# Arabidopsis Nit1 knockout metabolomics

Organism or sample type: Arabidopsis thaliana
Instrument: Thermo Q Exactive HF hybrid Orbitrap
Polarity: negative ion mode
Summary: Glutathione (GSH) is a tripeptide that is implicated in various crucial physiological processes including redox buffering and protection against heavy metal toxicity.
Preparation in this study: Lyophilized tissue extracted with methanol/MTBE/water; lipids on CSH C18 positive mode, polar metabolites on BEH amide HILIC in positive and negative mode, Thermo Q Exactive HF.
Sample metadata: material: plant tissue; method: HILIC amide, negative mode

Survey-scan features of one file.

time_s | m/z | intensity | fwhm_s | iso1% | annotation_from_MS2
69 | 162.9021 | 4.4e6 | 1 | - |
70 | 173.0084 | 9.3e6 | 3 | 7 | C6H5O6-
70 | 263.0159 | 8.9e6 | 3 | 7 |
70 | 235.9967 | 8.7e6 | 3 | 7 |
70 | 200.0196 | 4.7e6 | 3 | 8 |
70 | 115.0026 | 5.2e6 | 3 | 5 |
71 | 339.2001 | 1.1e7 | 2 | 20 |
73 | 325.1846 | 1.2e7 | 4 | 20 |
73 | 126.9039 | 1.6e8 | 2 | - |
73 | 462.0062 | 7.7e6 | 2 | 18 |
74 | 311.1690 | 1.9e7 | 2 | 19 |
74 | 100.9325 | 9.3e6 | 10 | - |
75 | 254.9818 | 1.1e7 | 2 | 6 | C6H7O9S-
75 | 297.1532 | 5.4e6 | 2 | 17 |
75 | 112.9844 | 1.4e8 | 2 | 2 |
75 | 68.9944 | 2.8e7 | 2 | - |
76 | 495.0763 | 3.3e7 | 2 | 21 |
76 | 287.0023 | 9.1e6 | 2 | 10 |
77 | 381.0830 | 7.2e7 | 2 | 18 | C17H17O10-
77 | 427.0885 | 1.0e7 | 2 | 18 |
77 | 321.0618 | 7.0e6 | 3 | 14 |
77 | 363.0726 | 4.4e6 | 2 | 16 | C17H15O9-
77 | 223.0610 | 4.3e6 | 2 | 12 | Sinapic acid, C11H12O5 [M-H]-
77 | 219.0144 | 5.1e7 | 2 | 7 | C7H7O8-
77 | 129.0183 | 7.2e6 | 2 | 6 | C5H5O4-
77 | 208.9855 | 3.8e6 | 2 | 7 |
79 | 137.0234 | 1.8e7 | 2 | 8 |
80 | 381.0830 | 6.2e7 | 2 | 18 |
80 | 495.0763 | 1.0e7 | 2 | 22 |
80 | 281.0668 | 4.7e6 | 2 | 14 |
81 | 427.0884 | 5.7e7 | 2 | 20 |
81 | 417.0599 | 3.1e7 | 2 | 18 |
81 | 444.0787 | 1.4e7 | 2 | 20 |
81 | 763.1747 | 1.2e7 | 1 | 39 |
81 | 165.0185 | 6.7e6 | 2 | 8 |
81 | 274.0725 | 1.2e7 | 2 | 15 | C14H12NO5-
81 | 380.0991 | 1.0e7 | 2 | 16 |
81 | 334.0936 | 7.5e6 | 2 | 17 |
81 | 465.0446 | 6.1e6 | 1 | - |
82 | 84.9499 | 7.0e6 | 2 | - |
82 | 285.0190 | 6.0e6 | 2 | - |
82 | 115.0389 | 3.8e6 | 2 | 6 |
82 | 283.9817 | 1.8e7 | 2 | - |
82 | 82.9529 | 1.3e7 | 2 | - |
82 | 163.0240 | 1.2e7 | 2 | - |
82 | 117.0182 | 6.8e6 | 1 | 5 | C4H5O4-
82 | 200.0196 | 6.6e6 | 2 | 7 |
82 | 285.9788 | 5.5e6 | 2 | - |
82 | 235.9967 | 5.2e6 | 3 | 7 |
82 | 72.9918 | 3.9e6 | 1 | - |
82 | 350.0884 | 6.2e7 | 2 | 18 |
82 | 244.0615 | 4.0e7 | 2 | 14 | C13H10NO4-
82 | 304.0829 | 2.8e7 | 2 | 16 | C15H14NO6-
82 | 115.0026 | 2.5e7 | 2 | 4 |
82 | 173.0085 | 8.5e6 | 2 | 7 | C6H5O6-
82 | 263.0160 | 8.3e6 | 2 | 8 |
82 | 116.0494 | 8.1e6 | 2 | 10 |
82 | 157.0134 | 5.8e6 | 2 | 8 | C6H5O5-
82 | 609.1739 | 5.4e6 | 2 | 33 |
82 | 99.0076 | 3.8e6 | 2 | 5 |
83 | 175.0240 | 7.9e7 | 2 | 6 |
83 | 367.0785 | 2.4e7 | 2 | 17 |
83 | 340.0595 | 1.7e7 | 2 | 16 |
83 | 380.0990 | 1.5e7 | 2 | 20 |
83 | 388.0445 | 1.2e7 | 2 | 17 |
83 | 480.1153 | 3.6e6 | 1 | - |
83 | 61.9870 | 4.2e6 | 4 | - |
83 | 367.0672 | 3.7e6 | 2 | 14 |
84 | 430.0630 | 6.6e6 | 2 | 18 |
84 | 413.0730 | 4.7e6 | 2 | 19 |
84 | 591.1729 | 1.4e7 | 3 | 30 |
85 | 254.9818 | 4.3e6 | 6 | 7 | C6H7O9S-
88 | 142.9976 | 1.2e7 | 4 | 6 | C5H3O5-
88 | 173.0084 | 1.0e7 | 4 | 7 |
89 | 100.9325 | 7.6e6 | 15 | - |
90 | 189.0664 | 4.1e6 | 3 | 12 | C10H9N2O2-
91 | 82.9529 | 4.0e6 | 5 | - |
95 | 82.9529 | 6.5e6 | 5 | - |
99 | 82.9529 | 1.2e7 | 6 | 0 |
100 | 134.8643 | 4.4e6 | 1 | - |
100 | 137.0346 | 8.0e6 | 2 | - |
100 | 132.8669 | 6.1e6 | 3 | - |
102 | 115.0026 | 7.7e6 | 9 | 4 |
102 | 137.0347 | 1.0e7 | 4 | 6 |
103 | 82.9529 | 7.5e6 | 3 | - |
104 | 115.0026 | 7.3e6 | 11 | 5 |
115 | 61.9870 | 5.3e6 | 3 | - |
116 | 61.9870 | 8.7e6 | 2 | - |
116 | 371.0843 | 3.8e6 | 3 | 17 |
117 | 388.0746 | 5.0e6 | 4 | 14 |
118 | 61.9870 | 7.7e7 | 1 | - |
119 | 61.9870 | 1.2e8 | 1 | - |
119 | 61.9870 | 1.5e8 | 2 | - |
120 | 61.9870 | 2.4e8 | 2 | - |
121 | 61.9870 | 3.0e8 | 3 | - |
123 | 480.1364 | 5.6e6 | 5 | 22 |
124 | 61.9870 | 5.1e8 | 5 | - |
126 | 61.9870 | 5.8e8 | 3 | - |
127 | 146.9650 | 8.0e6 | 16 | - |
129 | 61.9870 | 7.6e8 | 6 | - |
131 | 448.1829 | 3.1e7 | 5 | 21 |
131 | 61.9870 | 7.2e8 | 2 | - |
132 | 61.9870 | 8.1e8 | 3 | - |
132 | 61.9870 | 8.0e8 | 2 | - |
133 | 61.9869 | 9.0e8 | 2 | - |
133 | 248.8936 | 6.1e6 | 4 | - |
133 | 186.9052 | 4.5e6 | 5 | - |
134 | 61.9870 | 8.7e8 | 2 | - |
135 | 63.9912 | 7.9e6 | 2 | - |
135 | 161.9128 | 1.5e7 | 14 | - |
135 | 146.9650 | 8.1e6 | 6 | - |
135 | 237.0364 | 4.1e6 | 10 | - | C6H9N2O8-
135 | 87.0075 | 3.6e6 | 11 | - |
136 | 174.0401 | 7.0e6 | 12 | 7 | C6H8NO5-
136 | 61.9870 | 9.4e8 | 2 | - |
137 | 61.9870 | 1.1e9 | 5 | - |
138 | 63.9912 | 9.4e6 | 3 | - |
139 | 61.9870 | 1.2e9 | 4 | - |
139 | 61.9869 | 1.1e9 | 2 | - |
140 | 442.0930 | 4.7e6 | 6 | 24 |
141 | 61.9870 | 1.1e9 | 3 | - |
143 | 412.0825 | 2.6e7 | 6 | 18 |
143 | 415.0820 | 3.6e6 | 5 | 17 |
143 | 61.9870 | 1.3e9 | 3 | - |
146 | 61.9870 | 1.4e9 | 3 | - |
147 | 146.9650 | 9.4e6 | 11 | - |
148 | 61.9870 | 1.3e9 | 2 | - |
148 | 274.1197 | 4.6e6 | 3 | - |
149 | 61.9870 | 1.5e9 | 3 | - |
150 | 61.9870 | 1.4e9 | 2 | - |
151 | 63.9913 | 1.1e7 | 2 | - |
152 | 61.9870 | 1.4e9 | 2 | - |
154 | 448.1829 | 7.3e6 | 4 | 21 |
155 | 61.9870 | 1.6e9 | 4 | - |
156 | 61.9870 | 1.4e9 | 2 | - |
158 | 63.9913 | 1.3e7 | 3 | - |
158 | 61.9870 | 1.7e9 | 6 | - |
159 | 61.9869 | 1.5e9 | 1 | - |
161 | 61.9960 | 2.1e7 | 5 | - |
163 | 146.9650 | 1.0e7 | 16 | - |
163 | 61.9870 | 1.7e9 | 2 | - |
163 | 63.9912 | 1.5e7 | 13 | - |
166 | 61.9870 | 1.7e9 | 3 | - |
167 | 61.9870 | 1.7e9 | 2 | - |
168 | 61.9870 | 1.8e9 | 2 | - |
168 | 63.9912 | 1.7e7 | 6 | - |
169 | 61.9870 | 1.8e9 | 2 | - |
169 | 161.9128 | 1.6e7 | 20 | - |
170 | 61.9870 | 1.8e9 | 2 | - |
171 | 61.9870 | 1.7e9 | 2 | - |
173 | 63.9912 | 1.5e7 | 3 | - |
173 | 61.9870 | 1.8e9 | 3 | - |
174 | 412.0824 | 6.1e6 | 4 | 21 |
174 | 61.9870 | 1.9e9 | 3 | - |
175 | 61.9870 | 1.8e9 | 4 | - |
175 | 161.9128 | 1.2e7 | 2 | - |
176 | 61.9870 | 1.8e9 | 3 | - |
179 | 61.9870 | 1.9e9 | 1 | - |
179 | 448.1101 | 1.1e8 | 6 | 18 |
181 | 61.9840 | 6.0e6 | 2 | - |
183 | 61.9870 | 2.0e9 | 3 | - |
183 | 63.9912 | 1.8e7 | 6 | - |
185 | 61.9787 | 1.8e7 | 3 | - |
186 | 228.0836 | 3.3e7 | 3 | 5 |
186 | 448.1829 | 1.1e7 | 8 | - |
187 | 61.9870 | 1.9e9 | 2 | - |
188 | 61.9870 | 2.0e9 | 2 | - |
189 | 61.9870 | 2.0e9 | 2 | - |
190 | 161.9128 | 1.4e7 | 12 | - |
190 | 203.0193 | 3.6e6 | 3 | - | C7H7O7-
190 | 61.9870 | 2.0e9 | 2 | - |
192 | 61.9870 | 2.0e9 | 2 | - |
193 | 61.9870 | 2.0e9 | 2 | - |
195 | 61.9870 | 2.1e9 | 3 | - |
197 | 61.9870 | 2.1e9 | 1 | - |
198 | 61.9870 | 2.1e9 | 4 | - |
198 | 281.0992 | 9.1e6 | 4 | - | C9H17N2O8-
199 | 61.9870 | 2.0e9 | 2 | - |
200 | 63.9912 | 1.9e7 | 19 | - |
200 | 61.9784 | 2.3e7 | 2 | - |
203 | 61.9870 | 2.2e9 | 4 | - |
203 | 448.1101 | 5.9e7 | 5 | 18 |
204 | 146.9650 | 1.3e7 | 21 | - |
204 | 195.9055 | 7.1e6 | 8 | - |
204 | 124.9829 | 3.8e6 | 38 | - |
204 | 247.9475 | 3.7e6 | 71 | - |
205 | 61.9870 | 2.1e9 | 5 | 0 |
206 | 61.9870 | 2.1e9 | 1 | - |
206 | 448.1826 | 9.6e6 | 8 | 21 |
207 | 61.9785 | 1.9e7 | 3 | - |
209 | 61.9779 | 2.7e7 | 5 | - |
209 | 61.9966 | 1.3e7 | 3 | - |
210 | 61.9960 | 2.4e7 | 2 | - |
212 | 61.9869 | 2.2e9 | 1 | - |
212 | 240.9020 | 5.6e6 | 15 | - |
213 | 62.9840 | 9.9e6 | 75 | - |
214 | 61.9870 | 2.1e9 | 4 | - |
214 | 241.8989 | 2.2e7 | 7 | - |
214 | 243.8993 | 2.0e7 | 9 | - |
214 | 245.8948 | 7.7e6 | 9 | - |
214 | 61.9870 | 2.2e9 | 3 | - |
215 | 63.9912 | 2.0e7 | 6 | - |
216 | 305.0704 | 1.9e7 | 2 | 10 |
216 | 182.0453 | 3.6e6 | 2 | - |
216 | 307.0861 | 2.5e7 | 1 | - |
216 | 133.9907 | 1.4e7 | 1 | - |
216 | 87.0075 | 6.5e6 | 2 | - |
216 | 128.0342 | 4.4e6 | 19 | - |
217 | 72.9918 | 1.9e7 | 2 | - |
217 | 100.0028 | 6.6e6 | 19 | 3 |
218 | 61.9870 | 1.3e8 | 2 | - |
219 | 61.9870 | 7.7e7 | 2 | - |
222 | 61.9870 | 6.0e7 | 5 | - |
222 | 128.0342 | 1.5e7 | 7 | - |
222 | 89.0232 | 7.7e6 | 6 | - |
222 | 72.9918 | 6.4e6 | 5 | - |
224 | 89.0232 | 9.0e6 | 2 | - |
225 | 128.0342 | 1.2e7 | 10 | - |
225 | 197.8074 | 3.5e6 | 31 | - |
227 | 89.0232 | 9.0e6 | 4 | 4 |
230 | 61.9870 | 3.2e7 | 2 | - |
230 | 89.0232 | 9.0e6 | 6 | - |
230 | 100.9324 | 5.1e6 | 20 | - |
233 | 61.9870 | 3.6e7 | 9 | - |
234 | 99.0076 | 3.7e6 | 4 | - |
236 | 73.0282 | 9.8e6 | 6 | 4 |
236 | 118.0215 | 8.7e6 | 6 | - |
236 | 72.9918 | 7.0e6 | 10 | - |
236 | 117.0181 | 2.0e8 | 6 | 0 | C4H5O4-
236 | 99.0076 | 5.5e6 | 6 | - |
236 | 100.9325 | 4.0e6 | 3 | - |
237 | 100.0029 | 3.6e6 | 2 | - |
240 | 61.9871 | 2.7e7 | 2 | - |
240 | 89.0232 | 6.6e6 | 13 | - |
240 | 253.0930 | 5.5e6 | 7 | - |
241 | 61.9870 | 2.3e7 | 2 | - |
244 | 61.9870 | 2.3e7 | 3 | 0 |
245 | 100.9324 | 4.7e6 | 15 | - |
245 | 72.9918 | 4.1e6 | 6 | - |
249 | 72.9918 | 3.5e6 | 3 | - |
251 | 99.0075 | 1.6e7 | 2 | - |
251 | 112.9868 | 7.1e6 | 2 | - |
253 | 287.0411 | 4.3e6 | 10 | - | C11H11O9-
253 | 255.0188 | 5.5e6 | 10 | - |
253 | 100.0028 | 4.0e6 | 10 | - |
253 | 61.9870 | 2.9e7 | 6 | - |
253 | 112.9868 | 1.6e7 | 2 | - |
254 | 85.0282 | 8.9e6 | 4 | - |
254 | 254.0154 | 7.6e7 | 10 | - |
254 | 236.0047 | 9.9e6 | 10 | 8 |
256 | 71.0125 | 1.0e7 | 5 | 4 |
256 | 85.0283 | 8.6e6 | 3 | - |
257 | 61.9870 | 3.0e7 | 6 | - |
257 | 226.9962 | 1.1e8 | 8 | 7 |
257 | 129.0182 | 5.1e7 | 9 | 6 | C5H5O4-
257 | 99.0075 | 4.8e7 | 9 | 5 |
257 | 111.0076 | 2.6e7 | 8 | 5 |
257 | 112.9868 | 2.2e7 | 7 | 4 |
257 | 219.0143 | 1.8e7 | 9 | 8 | C7H7O8-
257 | 191.0191 | 1.6e7 | 8 | 7 | C6H7O7-
257 | 71.0125 | 1.1e7 | 5 | 4 |
257 | 85.0282 | 1.0e7 | 3 | 6 |
257 | 83.0126 | 4.3e6 | 5 | 6 |
257 | 173.0083 | 1.8e8 | 8 | 7 |
257 | 142.9976 | 9.2e7 | 8 | 5 | C5H3O5-
257 | 347.0258 | 6.8e7 | 7 | 14 | C12H11O12-
257 | 365.0363 | 2.5e7 | 7 | 14 | C12H13O13-
257 | 78.9175 | 9.5e6 | 3 | - |
257 | 145.0132 | 8.5e6 | 8 | 7 |
257 | 175.0240 | 8.1e6 | 9 | 8 |
257 | 237.0251 | 7.6e6 | 10 | 10 |
257 | 383.0471 | 7.0e6 | 7 | 13 |
257 | 100.9324 | 4.0e6 | 9 | - |
258 | 117.0182 | 4.3e6 | 6 | - | C4H5O4-
259 | 270.9461 | 1.1e8 | 5 | 7 |
259 | 80.9155 | 1.3e7 | 5 | - |
260 | 78.9175 | 1.1e7 | 4 | - |
261 | 103.0025 | 5.6e6 | 3 | - |
262 | 207.0295 | 2.1e7 | 6 | 11 | C10H7O5-
263 | 71.0125 | 3.9e6 | 5 | - |
264 | 61.9870 | 2.2e7 | 2 | - |
265 | 61.9870 | 1.9e7 | 2 | - |
266 | 61.9870 | 1.7e7 | 5 | - |
267 | 112.9868 | 8.3e6 | 9 | - |
270 | 61.9870 | 1.6e7 | 1 | - |
274 | 61.9871 | 1.4e7 | 2 | - |
276 | 61.9870 | 1.6e7 | 4 | - |
276 | 128.0342 | 7.7e6 | 15 | - |
280 | 226.9962 | 1.4e8 | 5 | 7 |
280 | 129.0182 | 4.1e7 | 6 | 6 | C5H5O4-
280 | 99.0075 | 4.1e7 | 3 | 4 |
280 | 61.9870 | 2.6e7 | 6 | - |
280 | 111.0076 | 2.2e7 | 7 | 6 |
280 | 219.0144 | 1.5e7 | 5 | 8 | C7H7O8-
280 | 103.0025 | 1.2e7 | 20 | 4 |
280 | 71.0125 | 8.9e6 | 2 | 4 |
280 | 85.0283 | 7.2e6 | 3 | 6 |
280 | 145.0132 | 7.2e6 | 6 | - |
280 | 175.0240 | 7.0e6 | 9 | 7 |
280 | 237.0251 | 5.8e6 | 7 | 8 |
280 | 383.0471 | 5.8e6 | 4 | 16 |
280 | 295.0308 | 5.2e6 | 28 | 11 |
280 | 173.0084 | 1.5e8 | 5 | 7 |
280 | 142.9976 | 8.2e7 | 5 | 5 | C5H3O5-
280 | 254.0154 | 7.6e7 | 11 | 7 |
280 | 347.0258 | 5.8e7 | 4 | 14 | C12H11O12-
280 | 365.0364 | 2.0e7 | 4 | 14 | C12H13O13-
280 | 112.9868 | 1.8e7 | 2 | 4 |
280 | 191.0191 | 1.5e7 | 6 | 7 | C6H7O7-
280 | 236.0047 | 9.5e6 | 11 | 6 |
280 | 83.0126 | 3.5e6 | 4 | 4 |
281 | 111.0077 | 1.6e7 | 3 | 8 |
281 | 85.0282 | 8.6e6 | 7 | - |
281 | 71.0126 | 7.3e6 | 3 | - |
281 | 128.0344 | 4.9e6 | 3 | - |
282 | 99.0076 | 3.7e7 | 4 | - |
282 | 103.0025 | 1.1e7 | 3 | - |
282 | 208.9855 | 3.5e6 | 6 | 7 |
282 | 71.0125 | 8.5e6 | 7 | - |
283 | 61.9870 | 2.3e7 | 1 | - |
284 | 103.0025 | 9.8e6 | 10 | - |
285 | 74.9897 | 1.5e7 | 2 | 3 |
285 | 237.0403 | 3.9e6 | 3 | 12 | C11H9O6-
285 | 399.0937 | 3.5e6 | 2 | 18 |
286 | 74.9897 | 2.0e7 | 3 | 2 |
286 | 195.0327 | 1.2e7 | 4 | 7 |
286 | 85.0283 | 3.5e6 | 9 | - |
287 | 476.1092 | 5.1e7 | 4 | 19 | (Methylsulfanyl)octyl glucosinolate, C16H31NO9S3 [M-H]-
287 | 61.9870 | 2.0e7 | 4 | - |
287 | 112.9869 | 6.5e6 | 5 | 6 |
290 | 61.9870 | 2.0e7 | 3 | - |
290 | 111.0076 | 6.6e6 | 13 | - |
292 | 61.9871 | 1.7e7 | 2 | - |
293 | 61.9870 | 1.8e7 | 3 | - |
295 | 237.0403 | 2.2e7 | 4 | 12 |
295 | 121.0284 | 1.2e7 | 4 | - |
296 | 61.9870 | 1.3e7 | 2 | - |
297 | 577.1572 | 5.7e6 | 4 | 31 |
298 | 189.0035 | 7.2e6 | 4 | 7 | C6H5O7-
298 | 117.0182 | 4.7e6 | 4 | 4 |
299 | 161.9680 | 6.1e6 | 5 | 5 |
299 | 353.9962 | 5.6e6 | 6 | 11 |
300 | 462.0938 | 9.2e6 | 4 | 17 | 7-methylthioheptyl glucosinolate, C15H29NO9S3 [M-H]-
301 | 476.1092 | 4.5e7 | 3 | 20 | (Methylsulfanyl)octyl glucosinolate, C16H31NO9S3 [M-H]-
302 | 61.9870 | 1.4e7 | 5 | - |
302 | 103.0025 | 5.0e6 | 6 | - |
302 | 181.0136 | 6.3e6 | 5 | 10 |
303 | 129.0183 | 6.1e6 | 9 | - | C5H5O4-
305 | 295.0308 | 1.2e7 | 4 | 10 |
305 | 61.9871 | 1.2e7 | 3 | - |
305 | 103.0025 | 4.5e6 | 6 | 4 |
306 | 61.9870 | 1.3e7 | 2 | - |
307 | 577.1572 | 9.3e6 | 2 | 27 |
308 | 87.0075 | 8.8e6 | 6 | 3 |
308 | 279.0359 | 6.3e6 | 5 | 10 | C9H11O10-
309 | 462.0937 | 2.6e7 | 2 | 18 | 7-methylthioheptyl glucosinolate, C15H29NO9S3 [M-H]-
309 | 99.0076 | 5.6e6 | 6 | - |
312 | 61.9870 | 1.3e7 | 11 | - |
316 | 477.0646 | 6.9e7 | 4 | 20 |
318 | 402.0901 | 7.1e6 | 3 | 14 |
319 | 61.9870 | 1.3e7 | 3 | - |
319 | 448.0780 | 7.8e6 | 2 | 17 | Glucolesquerellin, C14H27NO9S3 [M-H]-
323 | 61.9870 | 1.3e7 | 2 | - |
325 | 61.9870 | 1.3e7 | 8 | - |
326 | 128.0342 | 5.3e6 | 19 | - |
327 | 480.0643 | 5.0e6 | 3 | 19 | Glucomalcomiin, C17H23NO11S2 [M-H]-
328 | 207.0295 | 7.0e6 | 12 | 11 | C10H7O5-
328 | 341.0773 | 4.2e6 | 9 | 13 |
329 | 223.0608 | 2.8e7 | 9 | - | C11H11O5-
329 | 133.0131 | 1.2e7 | 4 | - | C4H5O5-
330 | 422.0589 | 2.2e7 | 3 | 17 | C15H20NO9S2-
330 | 96.9589 | 4.4e6 | 3 | - |
331 | 339.0721 | 1.6e8 | 9 | 17 | C15H15O9-
331 | 434.0620 | 7.7e7 | 3 | 16 |
331 | 133.0131 | 1.3e7 | 5 | 5 | C4H5O5-
331 | 309.1194 | 4.9e6 | 3 | 15 |
331 | 224.0642 | 3.5e6 | 9 | - |
331 | 388.0744 | 1.4e7 | 2 | 13 |
332 | 157.0358 | 5.1e6 | 4 | 5 | C4H5N4O3-
334 | 61.9870 | 1.0e7 | 5 | - |
337 | 61.9870 | 9.8e6 | 2 | - |
337 | 309.1194 | 6.4e6 | 3 | 13 |
339 | 61.9870 | 1.1e7 | 2 | - |
341 | 61.9870 | 1.1e7 | 3 | - |
344 | 96.9589 | 6.3e6 | 2 | - |
345 | 420.0464 | 2.5e8 | 3 | 15 |
345 | 500.0036 | 7.7e6 | 4 | 15 |
345 | 96.9589 | 4.7e6 | 2 | - |
347 | 61.9870 | 8.7e6 | 2 | - |
348 | 61.9870 | 1.3e7 | 2 | - |
348 | 254.0154 | 2.2e7 | 22 | 7 |
350 | 61.9870 | 1.3e7 | 3 | - |
350 | 128.0342 | 4.9e6 | 29 | - |
350 | 223.0246 | 4.1e6 | 8 | 11 |
351 | 151.0603 | 6.2e6 | 5 | 6 |
352 | 61.9870 | 1.1e7 | 2 | - |
352 | 226.9962 | 1.2e7 | 9 | 7 |
355 | 61.9870 | 1.2e7 | 6 | - |
355 | 593.1522 | 6.9e6 | 2 | 28 |
358 | 339.0721 | 4.3e8 | 5 | 17 | Sinapoyl malate, C15H16O9 [M-H]-
